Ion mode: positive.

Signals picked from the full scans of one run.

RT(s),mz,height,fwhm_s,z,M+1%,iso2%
167,274.180,7.3e0,4,-,-,-
168,114.964,1.0e1,4,-,-,-
169,111.988,8.2e0,7,-,-,-
170,128.952,4.5e1,31,-,-,-
170,143.039,6.1e0,9,-,-,-
170,112.017,8.2e0,10,-,-,-
171,187.948,5.1e0,4,-,-,-
172,117.938,1.5e1,3,-,-,-
172,233.148,5.1e1,4,-,-,-
172,111.019,2.3e1,15,-,-,-
172,159.032,1.7e1,2,-,-,-
173,182.961,9.1e0,5,-,-,-
173,132.102,1.5e1,5,-,-,-
174,154.992,1.3e1,6,-,-,-
174,110.013,8.1e0,5,-,-,-
175,102.092,7.1e0,4,-,-,-
176,140.996,5.1e0,4,-,-,-
176,342.220,2.8e1,3,-,-,-
176,159.968,8.0e0,3,-,-,-
176,143.038,5.1e0,4,-,-,-
177,112.012,1.1e1,9,-,-,-
177,114.969,9.0e0,3,-,-,-
177,139.033,8.9e0,5,-,-,-
177,154.971,8.3e0,2,-,-,-
178,116.071,8.0e0,3,-,-,-
178,168.060,7.1e0,3,-,-,-
179,111.985,1.5e1,4,-,-,-
182,116.976,5.1e0,6,-,-,-
183,115.966,1.8e1,7,-,-,-
183,302.205,1.0e1,3,-,-,-
184,193.938,7.1e0,4,-,-,-
185,130.007,1.5e1,6,-,-,-
185,114.970,7.1e0,5,-,-,-
186,171.993,9.1e0,5,-,-,-
187,229.160,5.0e1,4,-,-,-
187,111.020,3.0e1,13,-,-,-
187,229.155,4.4e1,5,-,-,-
188,141.961,4.4e1,6,-,-,-
188,116.980,4.8e0,4,-,-,-
189,128.953,4.8e1,22,-,-,-
189,145.934,1.7e1,6,-,-,-
190,139.985,7.1e0,4,-,-,-
190,159.969,7.1e0,5,-,-,-
190,186.957,3.2e1,2,-,-,-
190,137.993,5.1e0,3,-,-,-
191,158.003,3.0e1,48,-,-,-
191,110.015,9.0e0,4,-,-,-
191,208.945,6.1e0,6,-,-,-
191,114.967,1.3e1,6,-,-,-
191,112.963,9.1e0,4,-,-,-
192,102.090,5.1e0,9,-,-,-
193,141.957,4.4e1,3,-,-,-
193,130.068,1.5e1,4,-,-,-
193,186.959,3.9e1,4,-,-,-
194,112.020,1.1e1,5,-,-,-
194,307.171,3.4e1,5,-,-,-
194,110.020,1.0e1,9,-,-,-
194,111.978,9.1e0,3,-,-,-
195,112.955,8.1e0,4,-,-,-
195,100.507,1.0e1,3,-,-,-
196,562.239,3.6e1,4,-,-,-
196,126.952,6.6e0,4,-,-,-
197,201.001,5.3e0,2,-,-,-
199,186.956,3.9e1,19,-,-,-
199,359.223,3.5e1,4,-,-,-
199,182.966,7.9e0,3,-,-,-
199,114.971,1.3e1,5,-,-,-
199,143.031,6.1e0,6,-,-,-
199,142.964,5.1e0,7,-,-,-
200,112.013,9.9e0,4,-,-,-
200,140.989,5.1e0,5,-,-,-
201,116.978,5.1e0,8,-,-,-
201,115.964,1.3e1,9,-,-,-
202,209.148,8.5e0,4,-,-,-
202,732.149,5.1e0,3,-,-,-
202,126.950,6.7e0,3,-,-,-
202,417.220,6.1e0,5,-,-,-
203,190.050,3.1e1,3,-,-,-
203,111.981,1.9e1,7,-,-,-
203,130.008,1.3e1,6,-,-,-
203,102.012,1.1e1,4,-,-,-
203,145.087,5.3e0,3,-,-,-
204,156.962,1.2e1,9,-,-,-
204,139.029,8.1e0,6,-,-,-
204,159.970,8.1e0,2,-,-,-
204,169.976,8.0e0,5,-,-,-
205,111.019,2.9e1,16,-,-,-
205,556.218,7.1e0,3,-,-,-
206,117.938,1.1e1,5,-,-,-
207,158.004,2.7e1,10,-,-,-
207,149.026,5.1e0,5,-,-,-
208,143.965,6.1e0,3,-,-,-
208,111.986,1.1e1,7,-,-,-
209,693.073,1.2e1,4,-,-,-
209,303.883,6.1e0,4,-,-,-
209,102.090,6.1e0,5,-,-,-
209,143.046,5.2e0,3,-,-,-
210,279.146,1.1e1,3,-,-,-
210,141.959,4.0e1,30,-,-,-
211,611.159,3.8e1,4,-,-,-
